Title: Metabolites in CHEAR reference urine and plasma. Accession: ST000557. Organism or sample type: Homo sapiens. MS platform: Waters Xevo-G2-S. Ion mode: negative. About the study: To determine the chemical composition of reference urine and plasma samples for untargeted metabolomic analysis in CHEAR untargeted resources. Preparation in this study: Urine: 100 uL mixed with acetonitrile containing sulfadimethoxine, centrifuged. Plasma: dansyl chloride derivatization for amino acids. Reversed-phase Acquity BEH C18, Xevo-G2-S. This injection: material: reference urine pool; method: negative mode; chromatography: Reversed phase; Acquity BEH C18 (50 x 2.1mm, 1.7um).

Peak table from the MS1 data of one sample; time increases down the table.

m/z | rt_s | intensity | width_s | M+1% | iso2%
487.021 | 98 | 1.5e4 | 12 | - | -
168.030 | 98 | 1.4e4 | 6 | - | -
222.999 | 98 | 1.4e4 | 11 | - | -
907.027 | 98 | 1.4e4 | 14 | - | -
280.985 | 98 | 1.3e4 | 25 | - | -
283.002 | 98 | 1.3e4 | 9 | - | -
490.994 | 98 | 1.3e4 | 8 | - | -
297.000 | 98 | 1.3e4 | 18 | - | -
855.044 | 98 | 1.2e4 | 8 | - | -
803.013 | 98 | 1.2e4 | 9 | - | -
571.005 | 98 | 1.2e4 | 9 | - | -
651.037 | 98 | 1.2e4 | 6 | - | -
322.990 | 98 | 1.1e4 | 8 | - | -
551.029 | 98 | 1.1e4 | 6 | - | -
437.024 | 98 | 1.0e4 | 10 | - | -
388.987 | 98 | 1.0e4 | 12 | - | -
273.016 | 98 | 1.0e4 | 16 | - | -
329.005 | 98 | 1.0e4 | 14 | - | -
256.984 | 98 | 9.2e3 | 6 | - | -
763.004 | 98 | 8.9e3 | 6 | - | -
759.049 | 98 | 8.7e3 | 12 | - | -
259.001 | 99 | 2.7e4 | 11 | - | -
226.996 | 99 | 2.6e4 | 14 | - | -
300.992 | 99 | 1.9e4 | 18 | - | -
471.004 | 99 | 1.8e4 | 16 | - | -
797.031 | 99 | 1.7e4 | 8 | - | -
883.034 | 99 | 1.7e4 | 8 | - | -
635.012 | 99 | 1.7e4 | 11 | - | -
767.043 | 99 | 1.7e4 | 6 | - | -
649.021 | 99 | 1.7e4 | 14 | - | -
194.989 | 99 | 1.7e4 | 14 | - | -
765.020 | 99 | 1.6e4 | 8 | - | -
224.998 | 99 | 1.6e4 | 25 | - | -
867.039 | 99 | 1.6e4 | 23 | - | -
529.003 | 99 | 1.4e4 | 9 | - | -
631.022 | 99 | 1.3e4 | 9 | - | -
1021.052 | 99 | 1.3e4 | 5 | - | -
729.026 | 99 | 1.3e4 | 11 | - | -
1045.053 | 99 | 1.3e4 | 11 | - | -
1063.059 | 99 | 1.2e4 | 10 | - | -
869.055 | 99 | 1.2e4 | 16 | - | -
907.041 | 99 | 1.2e4 | 6 | - | -
238.994 | 99 | 1.1e4 | 7 | - | -
484.992 | 99 | 1.1e4 | 9 | - | -
241.013 | 99 | 9.9e3 | 10 | - | -
549.026 | 99 | 8.9e3 | 11 | - | -
341.003 | 100 | 2.7e4 | 13 | - | -
356.998 | 100 | 2.3e4 | 27 | - | -
773.023 | 100 | 2.2e4 | 6 | - | -
291.010 | 100 | 2.0e4 | 12 | - | -
695.032 | 100 | 1.9e4 | 9 | - | -
441.000 | 100 | 1.9e4 | 25 | - | -
487.000 | 100 | 1.8e4 | 11 | - | -
192.988 | 100 | 1.8e4 | 14 | - | -
573.004 | 100 | 1.7e4 | 11 | - | -
565.012 | 100 | 1.7e4 | 13 | - | -
382.990 | 100 | 1.7e4 | 50 | - | -
723.017 | 100 | 1.6e4 | 10 | - | -
180.990 | 100 | 1.6e4 | 22 | - | -
997.050 | 100 | 1.5e4 | 9 | - | -
893.049 | 100 | 1.5e4 | 16 | - | -
747.009 | 100 | 1.4e4 | 17 | - | -
745.013 | 100 | 1.4e4 | 8 | - | -
607.007 | 100 | 1.4e4 | 12 | - | -
779.014 | 100 | 1.3e4 | 16 | - | -
434.988 | 100 | 1.3e4 | 7 | - | -
1007.057 | 100 | 1.2e4 | 9 | - | -
991.035 | 100 | 1.2e4 | 12 | - | -
212.997 | 100 | 1.2e4 | 10 | - | -
236.998 | 100 | 1.2e4 | 26 | - | -
1069.057 | 100 | 1.1e4 | 10 | - | -
281.006 | 100 | 1.1e4 | 12 | - | -
1027.033 | 100 | 1.1e4 | 9 | - | -
969.060 | 100 | 1.0e4 | 6 | - | -
1033.035 | 100 | 9.8e3 | 13 | - | -
955.021 | 100 | 8.9e3 | 13 | - | -
839.038 | 101 | 2.2e4 | 8 | - | -
619.017 | 101 | 2.2e4 | 5 | - | -
837.037 | 101 | 2.1e4 | 10 | - | -
759.036 | 101 | 2.1e4 | 14 | - | -
577.026 | 101 | 2.1e4 | 11 | - | -
677.022 | 101 | 2.1e4 | 23 | - | -
771.035 | 101 | 2.0e4 | 7 | - | -
849.029 | 101 | 2.0e4 | 25 | - | -
639.019 | 101 | 1.9e4 | 9 | - | -
861.034 | 101 | 1.9e4 | 9 | - | -
735.045 | 101 | 1.9e4 | 9 | - | -
439.000 | 101 | 1.8e4 | 23 | - | -
789.040 | 101 | 1.8e4 | 22 | - | -
497.009 | 101 | 1.7e4 | 20 | - | -
539.003 | 101 | 1.7e4 | 13 | - | -
292.986 | 101 | 1.7e4 | 27 | - | -
547.015 | 101 | 1.6e4 | 21 | - | -
999.050 | 101 | 1.5e4 | 14 | - | -
468.995 | 101 | 1.4e4 | 25 | - | -
847.056 | 101 | 1.3e4 | 10 | - | -
389.011 | 101 | 1.3e4 | 10 | - | -
835.016 | 101 | 1.3e4 | 12 | - | -
1013.034 | 101 | 1.1e4 | 22 | - | -
415.014 | 101 | 1.0e4 | 8 | - | -
350.998 | 102 | 2.6e4 | 14 | - | -
709.027 | 102 | 2.4e4 | 16 | - | -
703.022 | 102 | 2.4e4 | 19 | - | -
737.036 | 102 | 2.4e4 | 4 | - | -
751.028 | 102 | 2.4e4 | 18 | - | -
693.021 | 102 | 2.4e4 | 14 | - | -
627.025 | 102 | 2.4e4 | 23 | - | -
769.025 | 102 | 2.3e4 | 14 | - | -
783.039 | 102 | 2.2e4 | 11 | - | -
805.040 | 102 | 2.1e4 | 11 | - | -
433.005 | 102 | 2.1e4 | 13 | - | -
667.023 | 102 | 2.0e4 | 14 | - | -
523.004 | 102 | 1.9e4 | 11 | - | -
389.003 | 102 | 1.9e4 | 10 | - | -
857.032 | 102 | 1.9e4 | 21 | - | -
671.031 | 102 | 1.9e4 | 17 | - | -
503.011 | 102 | 1.9e4 | 18 | - | -
661.012 | 102 | 1.8e4 | 12 | - | -
483.006 | 102 | 1.8e4 | 13 | - | -
841.030 | 102 | 1.7e4 | 23 | - | -
953.054 | 102 | 1.7e4 | 5 | - | -
979.042 | 102 | 1.7e4 | 18 | - | -
406.996 | 102 | 1.7e4 | 25 | - | -
923.038 | 102 | 1.7e4 | 17 | - | -
851.025 | 102 | 1.7e4 | 24 | - | -
795.027 | 102 | 1.6e4 | 25 | - | -
597.027 | 102 | 1.6e4 | 6 | - | -
302.989 | 102 | 1.6e4 | 24 | - | -
869.021 | 102 | 1.6e4 | 16 | - | -
887.025 | 102 | 1.5e4 | 10 | - | -
935.034 | 102 | 1.5e4 | 21 | - | -
803.041 | 102 | 1.5e4 | 14 | - | -
741.009 | 102 | 1.5e4 | 6 | - | -
855.028 | 102 | 1.4e4 | 17 | - | -
985.046 | 102 | 1.4e4 | 9 | - | -
725.037 | 102 | 1.3e4 | 17 | - | -
369.004 | 102 | 1.3e4 | 9 | - | -
897.058 | 102 | 1.2e4 | 8 | - | -
548.999 | 102 | 1.2e4 | 12 | - | -
723.048 | 102 | 1.2e4 | 11 | - | -
1001.057 | 102 | 1.2e4 | 14 | - | -
749.013 | 102 | 1.2e4 | 7 | - | -
711.047 | 102 | 1.1e4 | 6 | - | -
577.039 | 102 | 1.1e4 | 10 | - | -
1017.035 | 102 | 1.1e4 | 17 | - | -
583.034 | 102 | 9.7e3 | 11 | - | -
885.030 | 102 | 9.6e3 | 6 | - | -
685.003 | 102 | 9.0e3 | 13 | - | -
270.982 | 102 | 8.9e3 | 19 | - | -
657.022 | 103 | 2.7e4 | 11 | - | -
733.030 | 103 | 2.4e4 | 10 | - | -
741.029 | 103 | 2.3e4 | 21 | - | -
687.022 | 103 | 2.3e4 | 20 | - | -
531.006 | 103 | 2.2e4 | 20 | - | -
645.020 | 103 | 2.2e4 | 23 | - | -
815.035 | 103 | 2.0e4 | 13 | - | -
739.023 | 103 | 2.0e4 | 13 | - | -
813.034 | 103 | 2.0e4 | 9 | - | -
681.016 | 103 | 2.0e4 | 13 | - | -
791.026 | 103 | 2.0e4 | 13 | - | -
501.013 | 103 | 2.0e4 | 9 | - | -
715.038 | 103 | 1.9e4 | 10 | - | -
581.014 | 103 | 1.9e4 | 13 | - | -
873.038 | 103 | 1.9e4 | 11 | - | -
463.019 | 103 | 1.9e4 | 12 | - | -
877.037 | 103 | 1.9e4 | 10 | - | -
533.007 | 103 | 1.9e4 | 9 | - | -
699.025 | 103 | 1.9e4 | 14 | - | -
695.012 | 103 | 1.8e4 | 13 | - | -
553.003 | 103 | 1.7e4 | 7 | - | -
913.058 | 103 | 1.6e4 | 14 | - | -
965.043 | 103 | 1.6e4 | 11 | - | -
444.999 | 103 | 1.6e4 | 6 | - | -
495.027 | 103 | 1.6e4 | 23 | - | -
697.011 | 103 | 1.5e4 | 9 | - | -
641.037 | 103 | 1.5e4 | 14 | - | -
995.034 | 103 | 1.5e4 | 12 | - | -
967.039 | 103 | 1.5e4 | 10 | - | -
667.010 | 103 | 1.4e4 | 21 | - | -
1029.048 | 103 | 1.3e4 | 10 | - | -
911.049 | 103 | 1.2e4 | 19 | - | -
691.045 | 103 | 1.2e4 | 21 | - | -
979.026 | 103 | 1.1e4 | 10 | - | -
130.993 | 103 | 1.0e4 | 10 | - | -
1055.057 | 103 | 9.9e3 | 9 | - | -
721.027 | 104 | 2.5e4 | 20 | - | -
707.027 | 104 | 2.5e4 | 8 | - | -
665.031 | 104 | 2.5e4 | 11 | - | -
625.025 | 104 | 2.4e4 | 12 | - | -
727.027 | 104 | 2.4e4 | 5 | - | -
655.014 | 104 | 2.3e4 | 9 | - | -
819.030 | 104 | 2.3e4 | 9 | - | -
689.023 | 104 | 2.2e4 | 24 | - | -
753.029 | 104 | 2.1e4 | 11 | - | -
609.033 | 104 | 2.1e4 | 8 | - | -
719.033 | 104 | 2.1e4 | 16 | - | -
757.028 | 104 | 2.1e4 | 7 | - | -
859.038 | 104 | 2.0e4 | 16 | - | -
673.023 | 104 | 2.0e4 | 8 | - | -
865.040 | 104 | 1.9e4 | 12 | - | -
779.040 | 104 | 1.9e4 | 10 | - | -
597.009 | 104 | 1.9e4 | 13 | - | -
196.985 | 104 | 1.8e4 | 17 | - | -
781.020 | 104 | 1.8e4 | 16 | - | -
615.024 | 104 | 1.8e4 | 11 | - | -
807.040 | 104 | 1.7e4 | 12 | - | -
679.012 | 104 | 1.7e4 | 10 | - | -
408.994 | 104 | 1.7e4 | 14 | - | -
607.033 | 104 | 1.7e4 | 6 | - | -
619.037 | 104 | 1.6e4 | 11 | - | -
386.991 | 104 | 1.6e4 | 16 | - | -
537.023 | 104 | 1.6e4 | 9 | - | -
763.016 | 104 | 1.6e4 | 14 | - | -
208.984 | 104 | 1.6e4 | 14 | - | -
489.005 | 104 | 1.5e4 | 8 | - | -
1011.052 | 104 | 1.5e4 | 18 | - | -
961.047 | 104 | 1.5e4 | 7 | - | -
569.008 | 104 | 1.5e4 | 8 | - | -
793.017 | 104 | 1.4e4 | 24 | - | -
705.028 | 104 | 1.4e4 | 16 | - | -
857.046 | 104 | 1.4e4 | 16 | - | -
839.021 | 104 | 1.4e4 | 6 | - | -
527.036 | 104 | 1.3e4 | 8 | - | -
765.046 | 104 | 1.3e4 | 16 | - | -
533.016 | 104 | 1.3e4 | 10 | - | -
951.048 | 104 | 1.3e4 | 9 | - | -
1107.060 | 104 | 1.2e4 | 13 | - | -
381.021 | 104 | 1.1e4 | 4 | - | -
431.000 | 104 | 9.6e3 | 16 | - | -
168.991 | 104 | 7.5e3 | 10 | - | -
701.031 | 105 | 2.7e4 | 4 | - | -
607.019 | 105 | 2.6e4 | 18 | - | -
481.009 | 105 | 2.3e4 | 23 | - | -
595.017 | 105 | 2.2e4 | 14 | - | -
543.009 | 105 | 2.2e4 | 7 | - | -
545.024 | 105 | 2.1e4 | 20 | - | -
707.015 | 105 | 2.1e4 | 18 | - | -
605.016 | 105 | 2.1e4 | 14 | - | -
735.028 | 105 | 2.0e4 | 12 | - | -
557.027 | 105 | 1.9e4 | 4 | - | -
535.010 | 105 | 1.9e4 | 8 | - | -
717.023 | 105 | 1.9e4 | 17 | - | -
775.035 | 105 | 1.8e4 | 16 | - | -
713.022 | 105 | 1.7e4 | 10 | - | -
799.037 | 105 | 1.6e4 | 8 | - | -
747.043 | 105 | 1.6e4 | 11 | - | -
629.006 | 105 | 1.6e4 | 10 | - | -
623.005 | 105 | 1.5e4 | 13 | - | -
969.037 | 105 | 1.5e4 | 10 | - | -
350.990 | 105 | 1.4e4 | 16 | - | -
436.991 | 105 | 1.4e4 | 16 | - | -
899.034 | 105 | 1.4e4 | 24 | - | -
943.048 | 105 | 1.3e4 | 11 | - | -
749.050 | 105 | 1.3e4 | 6 | - | -
318.983 | 105 | 1.3e4 | 25 | - | -
739.046 | 105 | 1.3e4 | 14 | - | -
647.032 | 105 | 1.3e4 | 5 | - | -
486.989 | 105 | 1.2e4 | 10 | - | -
889.024 | 105 | 1.2e4 | 12 | - | -
569.036 | 105 | 1.2e4 | 5 | - | -
989.061 | 105 | 1.1e4 | 12 | - | -
915.025 | 105 | 1.1e4 | 24 | - | -
913.025 | 105 | 9.4e3 | 6 | - | -
436.074 | 105 | 8.3e3 | 8 | - | -
575.023 | 106 | 2.3e4 | 9 | - | -
711.021 | 106 | 2.3e4 | 24 | - | -
669.030 | 106 | 2.2e4 | 16 | - | -
653.023 | 106 | 2.2e4 | 19 | - | -
561.011 | 106 | 2.1e4 | 11 | - | -
611.014 | 106 | 2.1e4 | 11 | - | -
555.012 | 106 | 2.0e4 | 14 | - | -
591.007 | 106 | 1.7e4 | 14 | - | -
903.042 | 106 | 1.7e4 | 7 | - | -
827.036 | 106 | 1.7e4 | 18 | - | -
825.030 | 106 | 1.7e4 | 13 | - | -
949.033 | 106 | 1.6e4 | 17 | - | -
909.027 | 106 | 1.4e4 | 14 | - | -
705.041 | 106 | 1.4e4 | 7 | - | -
901.023 | 106 | 1.0e4 | 5 | - | -
199.005 | 106 | 1.0e4 | 18 | - | -
689.002 | 106 | 9.8e3 | 10 | - | -
189.987 | 106 | 9.6e3 | 5 | - | -
377.010 | 106 | 9.5e3 | 11 | - | -
352.087 | 107 | 3.2e4 | 11 | - | -
271.028 | 107 | 2.8e4 | 12 | - | -
243.033 | 107 | 2.7e4 | 10 | - | -
593.016 | 107 | 2.4e4 | 12 | - | -
643.015 | 107 | 2.3e4 | 19 | - | -
637.024 | 107 | 2.2e4 | 10 | - | -
797.028 | 107 | 1.9e4 | 7 | - | -
557.004 | 107 | 1.9e4 | 11 | - | -
511.012 | 107 | 1.8e4 | 10 | - | -
853.042 | 107 | 1.7e4 | 5 | - | -
170.987 | 107 | 1.5e4 | 16 | - | -
176.989 | 107 | 1.3e4 | 6 | - | -
525.028 | 107 | 1.3e4 | 5 | - | -
151.040 | 107 | 1.2e4 | 10 | - | -
412.986 | 107 | 1.2e4 | 14 | - | -
422.990 | 107 | 1.0e4 | 9 | - | -
320.983 | 107 | 1.0e4 | 20 | - | -
178.994 | 107 | 9.9e3 | 13 | - | -
317.034 | 108 | 2.6e4 | 14 | - | -
663.021 | 108 | 1.9e4 | 19 | - | -
579.007 | 108 | 1.9e4 | 8 | - | -
541.002 | 108 | 1.8e4 | 14 | - | -
547.003 | 108 | 1.8e4 | 9 | - | -
240.988 | 108 | 1.8e4 | 18 | - | -
291.015 | 108 | 1.7e4 | 10 | - | -
527.011 | 108 | 1.7e4 | 9 | - | -
360.715 | 108 | 1.7e4 | 6 | - | -
362.715 | 108 | 1.6e4 | 5 | - | -
705.010 | 108 | 1.3e4 | 10 | - | -
529.014 | 108 | 1.3e4 | 12 | - | -
157.901 | 108 | 1.3e4 | 4 | - | -
123.045 | 108 | 1.2e4 | 6 | - | -
885.046 | 108 | 1.1e4 | 6 | - | -
257.011 | 108 | 9.7e3 | 14 | - | -
220.978 | 109 | 3.2e4 | 23 | - | -
289.039 | 109 | 2.9e4 | 7 | - | -
288.998 | 109 | 2.9e4 | 20 | - | -
264.989 | 109 | 2.3e4 | 12 | - | -
229.017 | 109 | 2.2e4 | 8 | - | -
201.022 | 109 | 2.0e4 | 11 | - | -
673.011 | 109 | 1.9e4 | 21 | - | -
125.024 | 109 | 1.9e4 | 12 | - | -
737.028 | 109 | 1.6e4 | 13 | - | -
509.006 | 109 | 1.6e4 | 11 | - | -
807.023 | 109 | 1.6e4 | 9 | - | -
366.102 | 109 | 1.5e4 | 5 | - | -
175.025 | 109 | 1.4e4 | 11 | - | -
833.018 | 109 | 1.3e4 | 11 | - | -
505.019 | 109 | 1.3e4 | 11 | - | -
739.034 | 109 | 1.3e4 | 12 | - | -
839.039 | 109 | 1.2e4 | 11 | - | -
325.040 | 109 | 1.1e4 | 5 | - | -
821.017 | 109 | 1.1e4 | 5 | - | -
1077.045 | 109 | 1.0e4 | 7 | - | -
917.025 | 109 | 1.0e4 | 5 | - | -
381.026 | 110 | 2.9e4 | 7 | - | -
250.989 | 110 | 2.8e4 | 8 | - | -
231.034 | 110 | 2.6e4 | 7 | - | -
124.016 | 110 | 2.6e4 | 6 | - | -
274.989 | 110 | 2.2e4 | 6 | - | -
563.016 | 110 | 2.1e4 | 24 | - | -
210.987 | 110 | 1.9e4 | 7 | - | -
273.044 | 110 | 1.9e4 | 11 | - | -
303.018 | 110 | 1.8e4 | 14 | - | -
709.017 | 110 | 1.8e4 | 11 | - | -
299.021 | 110 | 1.7e4 | 13 | - | -
769.033 | 110 | 1.7e4 | 8 | - | -
631.004 | 110 | 1.5e4 | 14 | - | -
583.003 | 110 | 1.4e4 | 20 | - | -
398.129 | 110 | 1.4e4 | 4 | - | -
725.010 | 110 | 1.4e4 | 17 | - | -
891.022 | 110 | 1.2e4 | 12 | - | -
515.013 | 110 | 1.2e4 | 8 | - | -
588.999 | 110 | 1.1e4 | 9 | - | -
135.045 | 111 | 3.1e4 | 8 | - | -
270.989 | 111 | 2.4e4 | 10 | - | -
300.999 | 111 | 2.3e4 | 10 | - | -
454.999 | 111 | 1.8e4 | 9 | - | -
312.993 | 111 | 1.8e4 | 22 | - | -
352.989 | 111 | 1.8e4 | 14 | - | -
571.010 | 111 | 1.7e4 | 16 | - | -
461.007 | 111 | 1.7e4 | 14 | - | -
423.000 | 111 | 1.7e4 | 12 | - | -
415.035 | 111 | 1.6e4 | 9 | - | -
319.012 | 111 | 1.5e4 | 7 | - | -
749.025 | 111 | 1.5e4 | 6 | - | -
767.027 | 111 | 1.5e4 | 7 | - | -
641.005 | 111 | 1.5e4 | 13 | - | -
803.032 | 111 | 1.5e4 | 8 | - | -
735.017 | 111 | 1.4e4 | 7 | - | -
446.991 | 111 | 1.3e4 | 10 | - | -
592.999 | 111 | 1.2e4 | 8 | - | -
500.998 | 111 | 1.2e4 | 9 | - | -
941.029 | 111 | 1.2e4 | 9 | - | -
508.992 | 111 | 1.1e4 | 13 | - | -
747.029 | 111 | 1.1e4 | 8 | - | -
177.022 | 111 | 1.1e4 | 4 | - | -
474.016 | 111 | 1.0e4 | 6 | - | -
901.052 | 111 | 1.0e4 | 9 | - | -
917.050 | 111 | 9.6e3 | 9 | - | -
568.993 | 111 | 9.3e3 | 9 | - | -
474.996 | 111 | 8.1e3 | 9 | - | -
317.006 | 112 | 2.9e4 | 8 | - | -
334.997 | 112 | 2.8e4 | 25 | - | -
207.956 | 112 | 2.7e4 | 7 | - | -
449.009 | 112 | 2.5e4 | 24 | 34 | -
399.007 | 112 | 2.4e4 | 13 | - | -
459.009 | 112 | 2.2e4 | 10 | - | -
384.994 | 112 | 2.1e4 | 21 | - | -
467.000 | 112 | 2.0e4 | 25 | - | -
252.991 | 112 | 2.0e4 | 28 | - | -
429.001 | 112 | 1.9e4 | 16 | - | -
431.016 | 112 | 1.8e4 | 22 | - | -
791.028 | 112 | 1.8e4 | 4 | - | -
617.013 | 112 | 1.7e4 | 16 | - | -
519.075 | 112 | 1.6e4 | 7 | - | -
340.999 | 112 | 1.6e4 | 6 | - | -
